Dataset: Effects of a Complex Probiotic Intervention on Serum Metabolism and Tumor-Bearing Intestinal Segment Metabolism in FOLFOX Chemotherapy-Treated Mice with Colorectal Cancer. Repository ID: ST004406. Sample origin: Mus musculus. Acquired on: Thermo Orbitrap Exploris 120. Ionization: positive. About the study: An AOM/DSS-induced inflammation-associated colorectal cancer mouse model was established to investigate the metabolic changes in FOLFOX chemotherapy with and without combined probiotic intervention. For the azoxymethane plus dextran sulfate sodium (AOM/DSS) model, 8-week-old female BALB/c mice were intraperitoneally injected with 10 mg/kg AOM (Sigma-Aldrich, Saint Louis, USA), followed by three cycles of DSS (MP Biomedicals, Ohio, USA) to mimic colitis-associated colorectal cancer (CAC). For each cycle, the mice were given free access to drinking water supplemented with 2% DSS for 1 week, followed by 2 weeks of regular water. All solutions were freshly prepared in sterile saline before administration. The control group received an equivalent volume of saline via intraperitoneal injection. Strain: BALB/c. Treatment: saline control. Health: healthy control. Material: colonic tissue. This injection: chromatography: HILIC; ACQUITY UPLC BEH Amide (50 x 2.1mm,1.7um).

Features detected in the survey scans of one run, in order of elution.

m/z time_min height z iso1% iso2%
294.145 0.40 5.6e5 - - -
337.237 0.40 4.2e5 - - -
454.329 0.41 3.1e6 - - -
431.253 0.41 2.9e6 - - -
332.218 0.41 2.3e6 - - -
382.294 0.41 2.0e6 - - -
150.055 0.41 1.7e6 - - -
383.219 0.41 1.7e6 1 28 -
480.345 0.41 1.6e6 - - -
457.269 0.41 1.3e6 - - -
378.263 0.41 1.2e6 - - -
347.258 0.41 1.1e6 - - -
399.193 0.41 1.1e6 - - -
368.262 0.41 9.9e5 - - -
270.191 0.41 9.5e5 - - -
410.326 0.41 9.3e5 - - -
385.235 0.41 9.3e5 - - -
380.279 0.41 9.1e5 - - -
406.295 0.41 8.8e5 - - -
251.105 0.41 8.6e5 - - -
182.081 0.41 7.7e5 - - -
329.247 0.41 7.4e5 - - -
345.242 0.41 5.8e5 - - -
408.310 0.41 5.7e5 - - -
174.149 0.41 5.6e5 - - -
339.252 0.41 4.8e5 - - -
348.134 0.41 4.5e5 - - -
351.216 0.41 3.0e5 - - -
205.118 0.42 2.8e6 - - -
318.282 0.42 2.0e6 1 13 -
288.290 0.42 1.4e6 - - -
275.146 0.42 6.7e5 - - -
74.060 0.42 6.5e5 - - -
395.258 0.42 4.4e5 - - -
291.121 0.42 3.9e5 - - -
482.405 0.42 3.4e5 - - -
540.447 0.42 3.3e5 - - -
496.420 0.42 2.6e5 - - -
123.940 0.42 2.1e5 - - -
584.472 0.42 1.8e5 - - -
359.219 0.44 1.5e6 1 26 -
354.264 0.44 6.9e5 - - -
375.194 0.44 6.9e5 - - -
89.071 0.44 5.8e5 - - -
792.550 0.44 5.2e5 - - -
780.588 0.44 4.6e5 - - -
317.285 0.44 4.3e5 - - -
770.562 0.44 3.1e5 - - -
407.255 0.44 2.8e5 - - -
570.457 0.44 2.5e5 - - -
279.137 0.45 2.9e6 - - -
212.149 0.45 2.9e6 1 8 -
246.242 0.45 2.7e6 1 18 -
531.319 0.45 1.7e6 - - -
286.310 0.45 1.5e6 - - -
314.207 0.45 1.5e6 1 18 -
218.092 0.45 1.2e6 - - -
317.093 0.45 1.2e6 - - -
422.290 0.45 1.1e6 - - -
700.572 0.45 1.0e6 - - -
394.259 0.45 7.1e5 - - -
399.213 0.45 7.1e5 - - -
334.143 0.45 6.3e5 - - -
796.584 0.45 6.1e5 - - -
89.060 0.45 6.0e5 - - -
415.188 0.45 5.3e5 - - -
395.108 0.45 5.0e5 - - -
419.220 0.45 4.5e5 - - -
557.335 0.45 4.3e5 - - -
361.236 0.45 3.9e5 - - -
365.184 0.45 3.1e5 - - -
332.163 0.45 2.7e5 - - -
179.118 0.45 2.0e5 - - -
224.076 0.45 1.8e5 - - -
559.350 0.46 3.0e6 - - -
482.360 0.46 2.5e6 - - -
459.284 0.46 2.4e6 1 25 -
149.074 0.46 2.4e6 - - -
173.078 0.46 2.3e6 - - -
124.052 0.46 1.8e6 - - -
475.258 0.46 1.2e6 - - -
277.104 0.46 1.2e6 - - -
168.123 0.46 1.1e6 - - -
325.216 0.46 9.2e5 - - -
336.167 0.46 7.6e5 - - -
439.319 0.46 7.3e5 - - -
283.128 0.46 6.8e5 - - -
173.092 0.46 6.4e5 - - -
133.086 0.46 4.4e5 - - -
396.274 0.46 4.4e5 - - -
627.397 0.46 3.7e5 - - -
510.392 0.46 3.6e5 - - -
370.367 0.46 3.1e5 - - -
285.098 0.46 3.0e5 - - -
414.337 0.46 2.8e5 - - -
213.084 0.46 2.7e5 - - -
527.332 0.46 2.7e5 - - -
497.322 0.46 2.4e5 - - -
279.097 0.47 1.8e6 - - -
256.175 0.47 1.5e6 - - -
102.055 0.47 1.1e6 - - -
533.335 0.47 1.1e6 - - -
433.269 0.47 8.8e5 - - -
344.217 0.47 5.2e5 - - -
318.148 0.47 5.1e5 - - -
449.243 0.47 3.9e5 - - -
300.202 0.48 2.0e6 1 13 -
283.175 0.48 1.7e6 1 13 -
328.321 0.48 6.8e5 - - -
286.140 0.48 4.9e5 - - -
238.164 0.48 3.9e5 - - -
321.131 0.48 3.7e5 - - -
355.207 0.48 3.7e5 - - -
543.327 0.48 3.3e5 - - -
597.387 0.48 2.9e5 - - -
305.156 0.48 2.8e5 - - -
484.376 0.48 2.1e5 - - -
310.310 0.48 1.8e5 - - -
397.271 0.48 1.8e5 - - -
368.352 0.48 1.8e5 - - -
290.269 0.49 2.9e6 1 15 -
235.128 0.49 1.7e6 - - -
456.345 0.49 1.4e6 1 23 -
218.211 0.49 1.3e6 - - -
235.107 0.49 1.1e6 - - -
349.208 0.49 9.6e5 - - -
130.086 0.49 8.8e5 - - -
513.317 0.49 8.6e5 1 30 -
304.150 0.49 6.3e5 - - -
214.155 0.49 6.1e5 - - -
483.364 0.49 5.9e5 - - -
290.171 0.49 5.6e5 - - -
206.138 0.49 2.7e5 - - -
387.261 0.49 2.7e5 - - -
284.331 0.49 2.6e5 - - -
156.102 0.49 2.5e5 - - -
217.118 0.49 2.4e5 - - -
185.164 0.49 1.9e5 - - -
344.228 0.50 3.1e6 1 14 -
335.221 0.50 1.8e6 1 20 -
375.214 0.50 1.8e6 1 22 -
391.188 0.50 1.2e6 1 20 -
317.211 0.50 1.1e6 1 22 -
250.956 0.50 8.1e5 - - -
246.152 0.50 7.8e5 - - -
162.055 0.50 6.9e5 - - -
234.982 0.50 6.8e5 - - -
323.069 0.50 5.9e5 - - -
227.175 0.50 5.7e5 - - -
327.201 0.50 5.7e5 - - -
168.954 0.50 5.2e5 - - -
184.928 0.50 4.6e5 - - -
178.971 0.50 4.4e5 - - -
129.066 0.50 4.2e5 - - -
113.071 0.50 3.8e5 - - -
396.921 0.50 3.3e5 - - -
478.923 0.50 3.1e5 - - -
200.902 0.50 2.8e5 - - -
446.975 0.50 2.7e5 - - -
383.255 0.50 2.5e5 - - -
365.157 0.50 2.5e5 - - -
154.122 0.50 2.4e5 - - -
266.930 0.50 2.3e5 - - -
412.895 0.50 2.2e5 - - -
349.184 0.50 2.0e5 - - -
194.945 0.50 2.0e5 - - -
135.044 0.50 1.9e5 - - -
603.182 0.50 1.8e5 - - -
112.050 0.50 1.8e5 - - -
229.154 0.51 5.7e5 - - -
163.123 0.51 4.8e5 - - -
462.949 0.51 4.2e5 - - -
352.248 0.51 3.4e5 - - -
162.998 0.51 2.9e5 - - -
405.261 0.51 2.6e5 - - -
113.046 0.51 2.2e5 - - -
109.059 0.51 2.1e5 - - -
137.046 0.51 2.1e5 - - -
324.155 0.51 2.0e5 - - -
86.060 0.52 3.2e6 - - -
388.254 0.52 3.2e6 1 19 -
298.274 0.52 1.8e6 1 21 -
280.263 0.52 8.5e5 1 17 -
401.229 0.52 3.6e5 - - -
371.228 0.52 2.1e5 - - -
409.183 0.52 2.0e5 - - -
320.269 0.52 1.8e5 - - -
350.087 0.54 6.3e5 - - -
296.135 0.54 5.2e5 - - -
388.043 0.54 4.3e5 - - -
334.197 0.54 2.2e5 - - -
114.091 0.54 2.2e5 - - -
81.045 0.54 2.1e5 - - -
432.280 0.55 2.8e6 1 20 -
716.566 0.55 1.9e6 1 45 -
201.123 0.55 1.6e6 - - -
426.321 0.55 1.2e6 1 28 -
110.071 0.55 6.4e5 - - -
85.076 0.55 6.0e5 - - -
714.551 0.55 5.9e5 1 45 -
337.085 0.55 5.4e5 - - -
276.155 0.55 4.2e5 - - -
364.186 0.55 3.7e5 - - -
754.524 0.55 3.5e5 - - -
292.132 0.55 3.1e5 - - -
453.234 0.55 3.1e5 - - -
360.256 0.55 2.8e5 - - -
281.106 0.55 2.5e5 - - -
124.024 0.55 2.4e5 - - -
414.285 0.55 2.0e5 - - -
362.174 0.55 2.0e5 - - -
152.070 0.55 2.0e5 - - -
167.048 0.55 1.9e5 - - -
381.263 0.55 1.9e5 - - -
354.236 0.55 1.8e5 - - -
368.181 0.55 1.8e5 - - -
370.258 0.56 2.5e6 1 20 -
260.124 0.56 2.4e6 - - -
499.301 0.56 1.3e6 - - -
260.160 0.56 1.3e6 - - -
330.202 0.56 1.2e6 - - -
438.285 0.56 8.4e5 - - -
115.050 0.56 8.4e5 - - -
231.134 0.56 7.9e5 - - -
175.144 0.56 7.5e5 - - -
246.144 0.56 6.3e5 - - -
377.230 0.56 5.9e5 - - -
410.253 0.56 5.9e5 - - -
87.055 0.56 5.6e5 - - -
242.284 0.56 5.5e5 - - -
400.307 0.56 5.5e5 - - -
424.306 0.56 3.8e5 - - -
286.176 0.56 3.1e5 - - -
183.061 0.56 2.9e5 - - -
440.301 0.56 2.8e5 - - -
299.200 0.56 2.8e5 - - -
688.529 0.56 2.8e5 - - -
310.139 0.56 2.6e5 - - -
127.086 0.56 2.3e5 - - -
159.076 0.56 2.2e5 - - -
882.599 0.57 3.0e6 1 56 -
886.630 0.57 2.7e6 1 58 -
476.306 0.57 2.7e6 1 24 -
214.253 0.57 1.9e6 1 19 -
884.613 0.57 1.8e6 - - -
90.178 0.57 1.6e6 - - -
796.524 0.57 1.4e6 1 55 -
165.051 0.57 1.4e6 - - -
86.951 0.57 9.6e5 - - -
153.066 0.57 7.0e5 - - -
203.102 0.57 3.4e5 - - -
332.163 0.57 3.3e5 - - -
258.279 0.57 3.0e5 - - -
866.661 0.58 2.3e6 1 32 17
221.113 0.58 2.2e6 1 9 -
520.332 0.58 1.9e6 1 26 -
92.845 0.58 1.8e6 - - -
800.556 0.58 1.6e6 1 54 -
824.655 0.58 1.5e6 1 39 -
788.557 0.58 1.5e6 - - -
804.590 0.58 1.4e6 1 37 -
802.573 0.58 1.4e6 1 47 -
88.290 0.58 1.3e6 - - -
154.086 0.58 1.3e6 - - -
87.842 0.58 1.2e6 - - -
85.287 0.58 1.0e6 - - -
872.553 0.58 1.0e6 1 43 -
86.061 0.58 9.6e5 - - -
890.661 0.58 9.1e5 - - -
92.510 0.58 8.2e5 - - -
88.066 0.58 8.0e5 - - -
90.957 0.58 7.3e5 - - -
844.620 0.58 7.3e5 - - -
799.541 0.58 6.9e5 - - -
88.401 0.58 6.4e5 - - -
93.069 0.58 5.6e5 - - -
844.681 0.58 4.7e5 - - -
86.396 0.58 4.0e5 - - -
104.992 0.58 3.7e5 - - -
88.177 0.58 3.6e5 - - -
142.035 0.58 3.1e5 - - -
89.843 0.59 2.5e6 - - -
762.542 0.59 1.6e6 1 58 -
770.509 0.59 1.5e6 1 52 -
90.290 0.59 1.4e6 - - -
844.524 0.59 1.3e6 1 42 -
93.182 0.59 1.1e6 - - -
824.612 0.59 1.1e6 1 47 -
144.065 0.59 9.8e5 - - -
92.958 0.59 9.7e5 - - -
764.558 0.59 9.6e5 1 43 -
846.538 0.59 8.5e5 1 54 -
86.285 0.59 8.1e5 - - -
786.481 0.59 7.9e5 1 48 -
86.172 0.59 6.1e5 - - -
93.293 0.59 5.8e5 - - -
83.506 0.59 5.1e5 - - -
541.262 0.59 4.5e5 - - -
92.621 0.59 4.0e5 - - -
497.235 0.59 2.7e5 - - -
116.143 0.59 2.2e5 - - -
83.170 0.60 2.2e6 - - -
89.731 0.60 2.0e6 - - -
738.542 0.60 1.8e6 1 44 -
828.550 0.60 1.6e6 1 51 -
83.394 0.60 1.3e6 - - -
564.358 0.60 1.1e6 1 28 -
83.618 0.60 1.0e6 - - -
812.522 0.60 1.0e6 1 55 -
83.282 0.60 9.4e5 - - -
762.483 0.60 7.7e5 1 37 -
814.532 0.60 4.6e5 - - -
83.730 0.60 4.4e5 - - -
585.287 0.60 4.2e5 - - -
775.640 0.60 2.7e5 - - -
736.526 0.60 2.3e5 - - -
88.514 0.60 2.2e5 - - -
820.525 0.61 2.8e6 1 48 25
84.510 0.61 2.6e6 1 10 9
772.620 0.61 2.1e6 1 50 22
80.503 0.61 1.9e6 - - -
84.286 0.61 1.7e6 - - -
746.511 0.61 1.6e6 1 54 -
80.615 0.61 7.7e5 - - -
173.092 0.61 6.0e5 - - -
181.097 0.61 5.6e5 - - -
735.514 0.61 2.6e5 - - -
90.402 0.61 2.3e5 - - -
88.510 0.61 2.2e5 - - -
86.729 0.61 2.1e5 - - -
88.173 0.61 1.9e5 - - -
790.535 0.62 3.2e6 1 46 -
87.400 0.62 2.7e6 - - -
84.621 0.62 2.2e6 - - -
742.574 0.62 1.8e6 1 48 -
84.397 0.62 1.5e6 - - -
87.177 0.62 1.4e6 - - -
87.512 0.62 1.2e6 - - -
85.395 0.62 9.8e5 - - -
87.624 0.62 8.3e5 - - -
608.384 0.62 7.9e5 1 26 -
722.511 0.62 7.7e5 1 41 -
87.288 0.62 7.2e5 - - -
824.554 0.62 6.3e5 - - -
184.073 0.62 5.9e5 - - -
91.054 0.62 4.1e5 - - -
800.613 0.62 4.0e5 1 60 -
87.736 0.62 3.8e5 - - -
816.547 0.62 3.5e5 - - -
88.062 0.62 3.3e5 - - -
710.511 0.62 2.5e5 - - -
338.260 0.62 2.3e5 - - -
728.558 0.63 2.3e6 1 50 -
754.536 0.63 1.7e6 1 54 -
774.597 0.63 1.5e6 1 41 11
798.538 0.63 1.5e6 - - -
418.367 0.63 5.5e5 - - -
82.957 0.63 4.2e5 - - -
84.947 0.63 4.1e5 - - -
85.507 0.63 3.9e5 - - -
714.542 0.63 3.0e5 - - -
779.540 0.63 2.3e5 - - -
84.062 0.63 2.2e5 - - -
82.733 0.63 2.1e5 - - -
168.065 0.65 2.1e6 1 10 -
416.353 0.65 6.3e5 - - -
83.068 0.65 2.2e5 - - -
85.059 0.65 1.9e5 - - -
729.525 0.65 1.8e5 - - -
390.336 0.66 2.8e6 1 32 -
772.582 0.66 1.8e6 1 53 -
256.299 0.66 1.6e6 1 22 -
150.055 0.66 1.4e6 - - -
392.352 0.66 1.0e6 1 25 -
302.305 0.66 6.4e5 - - -
170.081 0.66 5.3e5 - - -
84.733 0.66 4.7e5 - - -
309.109 0.66 4.6e5 - - -
356.352 0.66 3.2e5 - - -
705.560 0.66 3.0e5 - - -
698.511 0.66 3.0e5 - - -
334.175 0.66 2.4e5 - - -
364.320 0.66 2.3e5 - - -
394.367 0.66 1.9e5 - - -
763.510 0.66 1.8e5 - - -
702.542 0.67 3.2e6 1 41 23
700.527 0.67 1.7e6 1 50 -
366.336 0.67 1.7e6 1 32 -
81.395 0.67 1.1e6 - - -
674.511 0.67 6.9e5 1 40 -
652.411 0.67 5.2e5 1 34 -
328.321 0.67 4.6e5 - - -
764.597 0.67 4.4e5 - - -
184.056 0.67 4.3e5 - - -
733.590 0.67 3.4e5 - - -
82.281 0.67 2.4e5 - - -
200.034 0.67 2.1e5 - - -
730.537 0.68 2.6e6 1 44 -
184.206 0.68 1.4e6 1 15 -
340.320 0.68 1.0e6 1 30 -
